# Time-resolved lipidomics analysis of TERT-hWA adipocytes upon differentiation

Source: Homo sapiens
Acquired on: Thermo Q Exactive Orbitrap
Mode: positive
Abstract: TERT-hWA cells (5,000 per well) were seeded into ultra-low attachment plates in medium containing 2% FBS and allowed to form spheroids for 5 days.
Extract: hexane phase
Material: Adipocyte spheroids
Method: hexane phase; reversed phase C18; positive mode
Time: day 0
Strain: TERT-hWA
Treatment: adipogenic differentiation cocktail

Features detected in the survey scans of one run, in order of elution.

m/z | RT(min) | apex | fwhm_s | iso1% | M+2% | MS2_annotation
514.3086 | 10.20 | 1.7e6 | 16 | 36 | 8 |
1070.6522 | 10.20 | 6.0e5 | 11 | 82 | 35 |
1047.5764 | 10.20 | 5.3e5 | 11 | 68 | 29 |
513.3010 | 10.20 | 4.4e5 | 11 | - | - |
1063.5504 | 10.20 | 4.0e5 | 11 | 67 | 33 |
1042.6210 | 10.20 | 3.8e5 | 11 | 82 | - |
558.3587 | 10.20 | 2.9e5 | 11 | 52 | - |
335.1257 | 10.33 | 4.6e5 | 299 | - | - |
808.5523 | 10.33 | 3.2e5 | 19 | 60 | 19 |
531.4868 | 10.33 | 2.3e5 | 13 | 35 | - |
509.5051 | 10.37 | 5.2e5 | 19 | 36 | - | C32H65N2O2+
571.3792 | 10.42 | 1.9e6 | 13 | 42 | 9 |
616.4371 | 10.42 | 7.0e5 | 13 | 47 | 11 |
588.4058 | 10.42 | 5.7e5 | 13 | 44 | - |
553.4238 | 10.42 | 3.0e5 | 37 | 41 | - |
658.5204 | 10.51 | 1.9e6 | 13 | 51 | 12 |
630.4891 | 10.51 | 1.0e6 | 13 | 47 | - |
376.3960 | 10.51 | 7.2e5 | 16 | 30 | - |
393.3155 | 10.51 | 6.7e5 | 13 | 35 | - |
531.4419 | 10.51 | 4.8e5 | 24 | 41 | 8 |
337.2529 | 10.51 | 2.4e5 | 11 | - | - |
492.4421 | 10.55 | 7.2e5 | 13 | 38 | - | C31H58NO3+
497.3975 | 10.55 | 6.1e5 | 13 | 35 | - |
369.3521 | 10.55 | 5.0e5 | 13 | 27 | - |
546.4868 | 10.55 | 3.6e5 | 11 | 41 | - |
383.2046 | 10.55 | 3.5e5 | 310 | 20 | - | C18H32NaO7+
524.5048 | 10.55 | 3.5e5 | 11 | 34 | - | C33H65NO3 [M+H]+
576.4994 | 10.55 | 2.3e5 | 35 | 39 | - |
513.3714 | 10.60 | 1.2e6 | 16 | 35 | 7 |
853.3792 | 10.60 | 5.3e5 | 11 | 62 | 18 |
717.4521 | 10.60 | 2.9e5 | 13 | 59 | - |
608.5257 | 10.73 | 3.4e5 | 11 | - | - |
585.4491 | 10.73 | 2.4e5 | 11 | 48 | - |
563.4671 | 10.77 | 7.7e5 | 13 | 41 | - | C35H63O5+
580.4944 | 10.77 | 2.4e5 | 19 | 46 | - |
663.4543 | 10.82 | 1.3e8 | 13 | 46 | 11 | Tris(2,4-di-tert-butylphenyl)phosphate, C42H63O4P [M+H]+
680.4804 | 10.82 | 1.2e8 | 13 | 47 | 11 |
708.5115 | 10.82 | 5.5e7 | 16 | 50 | 13 |
685.4354 | 10.82 | 2.4e7 | 22 | 47 | 12 |
764.5740 | 10.82 | 1.4e7 | 16 | 52 | 15 |
723.5103 | 10.82 | 5.5e6 | 13 | 54 | 13 |
750.5581 | 10.82 | 5.3e6 | 16 | 55 | 16 |
736.5425 | 10.82 | 3.2e6 | 16 | 51 | 12 |
726.4619 | 10.82 | 2.0e6 | 16 | 47 | 13 |
778.5907 | 10.82 | 1.1e6 | 16 | 50 | 15 |
753.4235 | 10.82 | 6.8e5 | 16 | 50 | - |
792.6063 | 10.82 | 3.8e5 | 16 | 69 | - |
745.4920 | 10.82 | 3.5e5 | 16 | 61 | - |
721.5078 | 10.82 | 2.7e5 | 19 | - | - |
796.5269 | 10.82 | 2.3e5 | 16 | 54 | - |
694.4960 | 10.86 | 2.2e6 | 16 | 48 | 10 |
680.4196 | 10.86 | 8.0e5 | 13 | - | - |
722.5286 | 10.86 | 7.1e5 | 16 | - | - |
663.4076 | 10.86 | 6.3e5 | 13 | - | - |
680.4320 | 10.86 | 5.8e5 | 13 | - | - |
784.5267 | 10.86 | 5.6e5 | 16 | 49 | - |
607.3912 | 10.86 | 4.3e5 | 13 | - | - |
796.5636 | 10.86 | 4.0e5 | 16 | 51 | 14 |
663.5299 | 10.86 | 3.2e5 | 13 | - | - |
680.5586 | 10.86 | 2.6e5 | 11 | - | - |
821.4108 | 10.86 | 2.5e5 | 13 | - | - |
777.5691 | 10.86 | 2.3e5 | 11 | - | - |
610.1846 | 10.91 | 6.8e6 | 14 | 56 | 38 |
701.4095 | 10.91 | 3.9e6 | 24 | 50 | 17 |
1075.7131 | 10.95 | 3.1e5 | 24 | 74 | - |
629.4571 | 11.13 | 6.0e5 | 14 | 44 | - |
537.3958 | 11.27 | 7.5e5 | 16 | 35 | - |
358.2016 | 11.27 | 6.2e5 | 375 | - | - |
532.4405 | 11.27 | 4.6e5 | 13 | 27 | - |
731.4674 | 11.27 | 2.5e5 | 13 | 65 | - |
560.4720 | 11.27 | 2.2e5 | 13 | 37 | - |
560.5021 | 11.31 | 3.3e6 | 16 | 37 | 7 |
538.5204 | 11.31 | 2.6e6 | 16 | 37 | 8 | Cer 34:1;O2, C34H67NO3 [M+H]+
520.5094 | 11.31 | 4.3e5 | 16 | 35 | - | Cer 34:1;O2, C34H67NO3 [M+H-H2O]+
576.4764 | 11.31 | 2.4e5 | 13 | 42 | 25 |
436.3428 | 11.45 | 1.6e6 | 373 | 30 | - |
520.4736 | 11.58 | 2.9e5 | 16 | 36 | - | Cer 33:3;O2, C33H61NO3 [M+H]+
715.4728 | 11.76 | 4.4e5 | 13 | 55 | - |
634.5413 | 11.76 | 2.2e5 | 13 | 46 | - |
760.5310 | 11.76 | 2.2e5 | 13 | 43 | - |
537.5362 | 11.89 | 1.2e7 | 16 | 38 | 7 |
559.5179 | 11.89 | 6.8e6 | 16 | 37 | 7 |
582.5939 | 11.89 | 4.4e6 | 16 | 39 | 8 |
575.4919 | 11.89 | 5.3e5 | 16 | 41 | - |
562.5169 | 11.89 | 3.8e5 | 13 | 38 | - |
540.5341 | 11.89 | 3.5e5 | 13 | 48 | - |
638.6565 | 11.94 | 6.3e5 | 16 | 42 | 9 |
624.6409 | 11.94 | 2.3e5 | 16 | 44 | - |
684.2036 | 12.02 | 9.9e6 | 13 | 65 | 49 |
637.4597 | 12.02 | 7.2e5 | 13 | 48 | - |
632.5045 | 12.07 | 3.1e6 | 16 | 49 | 11 |
660.5356 | 12.07 | 1.5e6 | 13 | 49 | 11 |
653.4337 | 12.07 | 1.5e6 | 13 | 46 | 14 |
574.5178 | 12.07 | 3.3e5 | 13 | 38 | - |
552.5360 | 12.07 | 2.6e5 | 16 | 38 | - |
615.4759 | 12.07 | 2.1e5 | 11 | 50 | - |
722.5152 | 12.16 | 3.6e6 | 13 | 54 | 14 |
750.5461 | 12.16 | 1.4e6 | 13 | 57 | 15 |
727.4703 | 12.20 | 2.5e6 | 13 | 53 | 16 |
743.4442 | 12.20 | 7.6e5 | 13 | 53 | 17 |
705.4884 | 12.20 | 7.3e5 | 13 | 58 | 16 |
679.4318 | 12.25 | 6.0e5 | 14 | 51 | - |
724.4894 | 12.29 | 4.4e5 | 14 | 48 | - |
717.3877 | 12.29 | 2.1e5 | 13 | 54 | - |
744.1707 | 12.34 | 3.8e5 | 19 | 73 | 56 |
372.0664 | 12.34 | 2.7e5 | 501 | - | - |
351.0996 | 12.47 | 2.5e5 | 126 | - | - |
624.2372 | 12.56 | 3.7e6 | 16 | 61 | 41 |
548.5049 | 12.56 | 6.7e5 | 16 | - | - |
569.4342 | 12.56 | 5.2e5 | 16 | 39 | - |
666.5317 | 12.56 | 4.8e5 | 16 | 46 | - |
671.4868 | 12.56 | 4.6e5 | 16 | 43 | - |
576.5358 | 12.56 | 2.9e5 | 19 | 40 | - |
255.0590 | 12.65 | 2.3e5 | 123 | - | - |
324.2172 | 12.74 | 7.4e5 | 128 | - | - | C18H30NO4+
610.5406 | 12.83 | 6.3e6 | 16 | 40 | 8 |
605.5854 | 12.83 | 3.9e6 | 16 | 39 | 8 |
626.5144 | 12.83 | 1.2e6 | 16 | 37 | 10 |
633.6165 | 12.83 | 5.3e5 | 16 | 41 | - |
609.5344 | 12.83 | 4.3e5 | 13 | - | - |
570.5472 | 12.83 | 3.7e5 | 16 | 39 | - |
604.5793 | 12.83 | 2.4e5 | 13 | - | - |
588.5336 | 12.87 | 4.1e5 | 16 | 37 | - |
566.5517 | 12.87 | 3.6e5 | 13 | 38 | - |
717.5649 | 12.87 | 3.5e5 | 19 | 48 | - |
712.6095 | 12.87 | 2.7e5 | 19 | 51 | - |
563.4442 | 13.00 | 1.2e6 | 21 | 40 | 7 |
586.5203 | 13.00 | 5.0e5 | 19 | 44 | - |
579.4184 | 13.00 | 2.4e5 | 19 | 43 | - |
533.4581 | 13.00 | 2.2e5 | 19 | - | - |
558.4880 | 13.05 | 1.5e6 | 19 | 41 | 10 |
369.3518 | 13.05 | 9.3e5 | 21 | 28 | - |
775.5304 | 13.05 | 2.1e5 | 21 | 59 | - |
548.5398 | 13.09 | 1.3e6 | 13 | 32 | - |
548.5736 | 13.09 | 3.4e5 | 11 | - | - |
1078.9759 | 13.09 | 2.4e5 | 11 | 60 | - |
548.5046 | 13.14 | 2.5e8 | 16 | 39 | 8 | Cer 35:3;O2, C35H65NO3 [M+H]+
576.5352 | 13.14 | 2.9e7 | 19 | 40 | 9 |
569.4334 | 13.14 | 1.7e7 | 24 | 38 | 9 |
553.4591 | 13.14 | 1.1e7 | 19 | 40 | 8 |
475.4151 | 13.14 | 9.2e6 | 16 | 34 | 6 |
531.4781 | 13.14 | 3.9e6 | 16 | 41 | 8 |
419.3522 | 13.14 | 2.1e6 | 16 | 29 | - | C27H47O3+
562.5198 | 13.14 | 1.7e6 | 16 | 40 | 8 |
703.4721 | 13.14 | 1.0e6 | 13 | 40 | - |
492.4414 | 13.14 | 7.4e5 | 16 | 38 | - | C31H58NO3+
407.2946 | 13.14 | 6.7e5 | 13 | 34 | - |
590.5521 | 13.14 | 4.9e5 | 16 | 36 | - |
535.4743 | 13.14 | 2.7e5 | 13 | 45 | - |
647.4107 | 13.14 | 2.7e5 | 13 | - | - |
804.5922 | 13.18 | 3.7e5 | 16 | 57 | - |
758.2223 | 13.23 | 6.8e6 | 16 | 70 | 53 |
599.4649 | 13.36 | 2.5e5 | 13 | - | - |
734.4789 | 13.41 | 6.2e5 | 14 | 56 | 17 |
762.5101 | 13.41 | 4.6e5 | 14 | 58 | - |
716.4681 | 13.41 | 4.1e5 | 19 | 35 | - |
717.4508 | 13.41 | 2.1e5 | 14 | 69 | - |
743.5019 | 13.45 | 2.2e5 | 14 | 51 | - |
738.5467 | 13.45 | 2.1e5 | 14 | 57 | - |
565.5677 | 13.50 | 6.4e6 | 19 | 40 | 8 | C36H73N2O2+
587.5493 | 13.50 | 3.6e6 | 19 | 39 | 8 |
610.6255 | 13.50 | 1.8e6 | 19 | 44 | 9 |
643.5280 | 13.50 | 5.8e5 | 19 | 42 | 10 |
638.5727 | 13.50 | 4.6e5 | 16 | 44 | 11 | C39H76NO5+
666.6882 | 13.50 | 4.0e5 | 19 | 44 | - |
603.5228 | 13.50 | 2.9e5 | 19 | 47 | - |
617.5126 | 13.59 | 6.4e5 | 16 | 40 | - |
612.5573 | 13.59 | 3.9e5 | 14 | 38 | - | DG 34:1, C37H70O5 [M+NH4]+
667.5282 | 13.59 | 3.7e5 | 16 | 50 | - |
662.5730 | 13.59 | 2.5e5 | 16 | 61 | - |
818.1898 | 13.59 | 2.2e5 | 19 | 71 | 63 |
529.4628 | 13.68 | 7.5e5 | 16 | 40 | - |
591.4970 | 13.77 | 2.3e5 | 16 | 40 | - |
698.2561 | 13.86 | 6.7e6 | 16 | 69 | 52 |
538.3817 | 14.13 | 3.0e5 | 13 | 57 | - |
351.0998 | 14.35 | 3.0e5 | 236 | 22 | - |
832.2411 | 14.40 | 2.3e6 | 16 | 85 | 67 |
647.4595 | 14.44 | 8.1e7 | 14 | 46 | 11 |
685.4367 | 14.44 | 4.8e5 | 30 | 50 | 11 |
701.4096 | 14.44 | 4.6e5 | 19 | 53 | 12 |
317.1154 | 14.44 | 2.7e5 | 233 | - | - |
780.5933 | 14.49 | 1.7e6 | 14 | 53 | 18 |
785.5481 | 14.49 | 9.6e5 | 14 | 61 | 17 |
429.2409 | 14.49 | 9.1e5 | 233 | 31 | 7 |
801.5225 | 14.49 | 8.7e5 | 14 | 53 | 17 |
808.6245 | 14.49 | 8.3e5 | 14 | 57 | 18 |
868.5888 | 14.67 | 9.9e5 | 14 | 61 | 22 |
873.5440 | 14.67 | 5.6e5 | 14 | 68 | 22 |
896.6204 | 14.67 | 2.3e5 | 14 | 70 | - |
761.5519 | 14.76 | 3.4e5 | 16 | 55 | 24 |
778.5783 | 14.80 | 5.4e6 | 16 | 61 | - |
783.5334 | 14.80 | 2.3e6 | 16 | 56 | - |
806.6093 | 14.80 | 2.2e6 | 16 | 59 | - |
799.5074 | 14.80 | 1.4e6 | 16 | 62 | - |
772.2749 | 14.98 | 3.0e6 | 16 | 76 | 58 |
645.5439 | 15.03 | 3.3e5 | 16 | 38 | - |
593.5990 | 15.07 | 1.3e6 | 19 | 41 | 9 |
615.5808 | 15.07 | 7.5e5 | 19 | 42 | 9 |
638.6571 | 15.07 | 3.1e5 | 21 | 47 | - |
619.5283 | 15.20 | 2.1e5 | 13 | 39 | - |
